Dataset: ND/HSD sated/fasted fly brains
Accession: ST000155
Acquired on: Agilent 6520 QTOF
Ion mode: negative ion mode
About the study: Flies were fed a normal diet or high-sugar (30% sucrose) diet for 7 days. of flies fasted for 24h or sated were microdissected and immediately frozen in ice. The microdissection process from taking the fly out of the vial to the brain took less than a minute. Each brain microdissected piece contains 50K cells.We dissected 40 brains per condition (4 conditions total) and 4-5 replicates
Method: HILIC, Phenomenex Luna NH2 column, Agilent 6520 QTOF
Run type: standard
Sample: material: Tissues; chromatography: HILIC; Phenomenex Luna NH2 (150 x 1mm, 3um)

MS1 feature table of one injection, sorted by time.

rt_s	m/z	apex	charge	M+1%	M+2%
280	354.849	5.6e2	-	-	-
281	198.954	6.4e2	-	-	-
281	337.895	6.0e2	-	-	-
282	338.891	7.9e2	-	-	-
283	471.116	1.2e3	1	46	-
283	138.942	1.1e3	-	-	-
283	152.931	8.3e2	-	-	-
283	417.069	6.5e2	-	-	-
283	272.878	5.9e2	-	-	-
283	173.077	5.4e2	-	-	-
284	257.924	7.9e2	-	-	-
286	605.996	5.3e2	-	-	-
287	337.311	6.9e2	-	-	-
287	204.912	6.8e2	-	-	-
288	292.887	1.3e3	1	33	-
288	337.899	7.9e2	-	-	-
288	396.861	7.1e2	-	-	-
288	150.938	7.1e2	-	-	-
288	310.896	6.7e2	-	-	-
288	174.056	5.3e2	-	-	-
289	275.169	7.1e2	-	-	-
289	209.931	5.4e2	-	-	-
290	352.853	8.2e2	-	-	-
290	186.974	8.1e2	-	-	-
290	549.095	5.6e2	-	-	-
291	281.249	8.7e2	-	-	-
292	312.297	8.8e2	-	-	-
293	338.896	6.3e2	-	-	-
293	1042.042	6.0e2	-	-	-
293	253.021	5.8e2	-	-	-
293	380.895	5.7e2	-	-	-
295	287.910	6.0e2	-	-	-
296	312.301	7.2e2	-	-	-
297	259.919	5.4e2	-	-	-
298	233.046	1.2e3	-	-	-
298	130.087	5.6e2	-	-	-
300	171.103	6.1e2	-	-	-
300	272.881	5.5e2	-	-	-
301	297.279	1.1e3	-	-	-
301	337.897	8.7e2	-	-	-
301	174.057	6.4e2	-	-	-
302	227.201	8.5e2	-	-	-
302	253.025	6.1e2	-	-	-
303	192.904	1.3e3	-	-	-
303	209.071	1.1e3	-	-	-
303	230.986	6.2e2	-	-	-
303	351.219	5.7e2	-	-	-
303	330.975	5.7e2	-	-	-
304	152.936	7.4e2	-	-	-
304	727.990	5.3e2	-	-	-
305	177.039	1.2e3	-	-	-
306	135.972	8.5e2	-	-	-
306	381.247	8.0e2	-	-	-
306	257.923	6.1e2	-	-	-
307	249.033	1.2e3	-	-	-
307	335.903	8.0e2	-	-	-
307	225.083	6.2e2	-	-	-
308	265.148	9.2e2	-	-	-
308	365.264	7.6e2	-	-	-
308	338.891	7.2e2	-	-	-
308	152.035	5.4e2	-	-	-
309	234.922	1.1e3	-	-	-
309	386.816	6.5e2	-	-	-
309	209.934	5.7e2	-	-	-
310	230.916	5.5e2	-	-	-
311	605.998	6.0e2	-	-	-
311	1042.049	6.0e2	-	-	-
311	333.133	5.4e2	-	-	-
312	195.032	5.9e2	-	-	-
313	212.073	8.3e2	-	-	-
314	241.215	1.2e3	-	-	-
314	253.018	7.7e2	-	-	-
315	285.045	1.3e3	-	-	-
315	214.910	8.7e2	-	-	-
315	310.900	8.0e2	-	-	-
315	135.971	6.0e2	-	-	-
316	310.898	7.1e2	-	-	-
316	352.854	7.0e2	-	-	-
316	187.097	6.7e2	-	-	-
316	119.974	5.4e2	-	-	-
317	212.913	7.9e2	-	-	-
317	152.934	7.4e2	-	-	-
317	338.897	6.0e2	-	-	-
318	358.880	7.2e2	-	-	-
318	807.990	7.0e2	-	-	-
318	1031.971	6.5e2	-	-	-
318	727.991	5.6e2	-	-	-
318	339.029	5.3e2	-	-	-
321	171.102	1.2e3	-	-	-
321	198.955	5.6e2	-	-	-
322	234.921	1.2e3	-	-	-
322	254.906	1.1e3	-	-	-
322	259.918	6.2e2	-	-	-
323	242.218	7.1e2	-	-	-
323	337.233	6.0e2	-	-	-
324	330.913	6.5e2	-	-	-
325	249.027	1.2e3	-	-	-
325	230.914	5.5e2	-	-	-
325	267.228	5.5e2	-	-	-
326	293.179	6.9e2	-	-	-
326	187.100	5.7e2	-	-	-
327	252.098	7.0e2	-	-	-
328	212.915	6.0e2	-	-	-
328	122.967	5.6e2	-	-	-
328	174.060	5.5e2	-	-	-
329	173.077	7.6e2	-	-	-
329	257.924	6.1e2	-	-	-
330	253.021	7.8e2	-	-	-
330	358.874	6.5e2	-	-	-
331	214.910	1.0e3	-	-	-
331	180.991	6.9e2	-	-	-
333	337.230	9.5e2	-	-	-
335	352.225	6.6e2	-	-	-
335	435.089	6.2e2	-	-	-
336	330.915	5.7e2	-	-	-
337	176.928	1.2e3	-	-	-
337	214.908	6.8e2	-	-	-
339	235.179	9.0e2	-	-	-
339	293.176	5.6e2	-	-	-
340	352.855	7.6e2	-	-	-
340	312.906	7.3e2	-	-	-
341	254.904	1.2e3	-	-	-
341	150.939	7.7e2	-	-	-
341	129.092	7.1e2	-	-	-
342	235.182	8.0e2	-	-	-
342	338.894	5.8e2	-	-	-
343	233.047	1.2e3	-	-	-
344	173.075	6.2e2	-	-	-
344	908.052	5.3e2	-	-	-
345	122.967	8.7e2	-	-	-
345	386.822	5.4e2	-	-	-
346	335.899	5.9e2	-	-	-
347	138.941	9.9e2	-	-	-
348	337.224	5.6e2	-	-	-
348	272.879	5.5e2	-	-	-
349	234.922	9.7e2	-	-	-
349	228.207	9.6e2	-	-	-
349	119.975	7.6e2	-	-	-
349	168.961	5.6e2	-	-	-
350	997.012	1.3e3	-	-	-
351	1031.986	6.9e2	-	-	-
351	794.014	6.1e2	-	-	-
352	242.220	1.3e3	-	-	-
352	94.980	7.9e2	-	-	-
352	214.906	6.0e2	-	-	-
352	204.914	5.8e2	-	-	-
353	417.072	6.7e2	-	-	-
355	335.902	6.4e2	-	-	-
356	198.955	5.4e2	-	-	-
357	186.973	1.1e3	-	-	-
357	356.847	5.5e2	-	-	-
358	297.243	1.0e3	-	-	-
358	265.149	7.0e2	-	-	-
358	214.915	6.5e2	-	-	-
358	727.992	6.3e2	-	-	-
359	199.168	7.7e2	-	-	-
359	447.136	6.7e2	-	-	-
360	303.229	1.2e3	-	-	-
362	293.176	6.3e2	-	-	-
363	120.038	1.4e3	-	-	-
363	1015.986	1.3e3	1	31	-
363	1031.975	1.2e3	-	-	-
363	794.009	1.2e3	-	-	-
363	254.960	7.9e2	-	-	-
363	1034.996	6.1e2	-	-	-
364	234.922	1.1e3	-	-	-
364	272.881	5.7e2	-	-	-
365	130.991	5.5e2	-	-	-
367	335.899	5.9e2	-	-	-
367	330.914	5.8e2	-	-	-
369	280.985	5.6e2	-	-	-
369	204.912	5.6e2	-	-	-
370	209.065	8.3e2	-	-	-
370	230.989	6.4e2	-	-	-
370	354.853	6.4e2	-	-	-
372	314.221	1.3e3	-	-	-
372	234.919	8.2e2	-	-	-
374	310.902	8.4e2	-	-	-
374	261.057	7.8e2	-	-	-
374	212.912	7.0e2	-	-	-
375	253.021	8.0e2	-	-	-
375	417.073	6.4e2	-	-	-
375	319.148	5.6e2	-	-	-
376	177.040	1.1e3	-	-	-
376	198.954	5.8e2	-	-	-
376	230.915	5.3e2	-	-	-
377	233.924	1.2e3	-	-	-
377	983.994	1.1e3	-	-	-
377	335.903	6.8e2	-	-	-
377	388.816	6.6e2	-	-	-
378	234.923	1.2e3	-	-	-
378	205.159	9.1e2	-	-	-
378	338.896	5.6e2	-	-	-
379	254.960	8.1e2	-	-	-
380	706.993	5.7e2	-	-	-
382	199.169	1.2e3	-	-	-
382	312.904	8.4e2	-	-	-
382	358.879	8.2e2	-	-	-
382	330.912	5.6e2	-	-	-
383	152.936	7.3e2	-	-	-
